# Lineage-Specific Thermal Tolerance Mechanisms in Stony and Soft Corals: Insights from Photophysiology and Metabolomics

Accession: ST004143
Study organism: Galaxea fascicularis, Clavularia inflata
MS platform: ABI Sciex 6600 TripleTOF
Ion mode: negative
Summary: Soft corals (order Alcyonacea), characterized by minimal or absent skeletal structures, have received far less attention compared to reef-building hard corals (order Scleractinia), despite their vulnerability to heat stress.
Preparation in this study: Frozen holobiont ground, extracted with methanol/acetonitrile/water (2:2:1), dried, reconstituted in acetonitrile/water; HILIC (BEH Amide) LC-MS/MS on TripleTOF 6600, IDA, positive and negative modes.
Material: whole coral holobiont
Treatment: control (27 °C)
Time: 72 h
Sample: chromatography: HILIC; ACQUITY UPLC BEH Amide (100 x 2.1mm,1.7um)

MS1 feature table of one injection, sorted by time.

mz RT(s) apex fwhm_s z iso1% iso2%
87.020 615 1.2e7 25 - - -
95.025 615 2.8e6 25 - - -
258.921 615 2.2e6 12 - - -
276.932 615 1.3e6 13 - - -
339.927 615 7.0e5 7 - - -
94.981 616 1.0e7 11 - - -
109.041 616 3.1e6 70 1 10 -
343.898 616 6.7e5 7 - - -
103.015 617 4.1e6 2 - - -
112.015 617 3.8e6 48 - - -
76.970 617 3.1e6 5 - - -
116.928 619 9.8e6 5 - - -
99.020 619 8.7e6 6 - - -
81.046 619 9.4e5 77 - - -
109.004 619 4.9e6 9 - - -
108.020 621 4.9e6 8 - - -
106.041 624 1.4e7 5 - - -
93.009 624 1.0e7 32 - - -
108.020 624 9.4e6 3 1 5 -
89.014 624 7.4e6 9 - - -
109.004 624 6.5e6 7 - - -
86.000 624 3.2e6 15 - - -
114.010 624 3.1e6 3 - - -
140.025 624 8.5e5 13 - - -
128.967 625 9.6e6 12 - - -
121.004 625 3.5e6 73 - - -
122.036 625 2.7e6 33 - - -
135.945 625 9.8e6 9 - - -
99.020 626 8.4e6 5 - - -
103.015 627 5.9e6 13 - - -
106.041 629 1.1e7 5 - - -
82.041 629 4.6e6 6 - - -
128.967 629 9.9e6 5 - - -
118.005 629 7.5e6 19 - - -
108.020 629 4.9e6 10 - - -
188.398 629 3.0e6 21 2 15 -
305.820 629 8.1e5 30 - - -
137.941 630 4.7e6 25 - - -
161.914 630 7.1e5 19 - - -
377.804 631 1.2e6 22 - - -
135.945 631 1.1e7 5 - - -
304.811 631 1.1e6 26 - - -
109.004 632 6.8e6 11 - - -
117.929 633 2.6e6 14 - - -
139.938 633 7.7e5 21 - - -
128.967 635 9.5e6 5 - - -
110.940 635 4.0e6 13 - - -
136.943 635 2.8e6 32 - - -
96.970 635 8.1e5 46 - - -
122.036 635 2.3e6 4 - - -
90.010 636 7.1e6 6 - - -
79.030 637 8.5e6 5 - - -
99.020 637 7.6e6 6 - - -
82.041 638 4.5e6 7 - - -
105.046 639 2.9e6 13 - - -
128.967 639 8.5e6 7 - - -
122.036 639 2.2e6 3 - - -
109.004 640 6.0e6 5 - - -
108.020 640 4.6e6 3 - - -
82.041 641 4.8e6 5 - - -
103.015 643 6.9e6 9 - - -
109.004 643 5.4e6 3 - - -
106.041 644 1.3e7 13 - - -
79.030 644 9.7e6 7 - - -
122.036 644 2.4e6 8 - - -
99.020 645 8.9e6 15 - - -
87.020 645 9.9e6 15 - - -
89.014 645 3.6e6 9 - - -
90.010 647 6.2e6 7 - - -
116.929 647 1.3e7 5 - - -
106.041 648 1.2e7 17 - - -
87.020 650 9.6e6 16 - - -
149.991 650 8.0e5 9 - - -
82.041 651 5.1e6 16 - - -
90.010 653 6.0e6 7 - - -
105.046 653 3.2e6 51 - - -
79.030 653 1.1e7 15 - - -
258.921 653 8.2e5 27 - - -
93.009 654 9.5e6 9 - - -
99.020 655 9.0e6 7 - - -
108.020 657 4.9e6 10 - - -
89.014 657 4.3e6 21 - - -
90.010 658 6.6e6 5 - - -
109.004 658 5.4e6 7 - - -
116.929 659 1.3e7 11 - - -
99.020 659 8.2e6 5 - - -
79.030 662 9.7e6 3 - - -
128.967 662 8.0e6 16 - - -
82.041 662 4.6e6 12 - - -
106.041 663 1.2e7 12 - - -
93.009 663 9.6e6 29 - - -
109.004 663 5.7e6 11 - - -
87.020 663 9.1e6 4 - - -
149.991 665 7.8e5 6 - - -
89.014 669 4.4e6 4 - - -
128.967 669 8.4e6 6 - - -
85.007 669 6.3e5 19 - - -
109.004 670 5.7e6 3 - - -
90.010 673 7.7e6 13 - - -
122.036 673 2.4e6 17 - - -
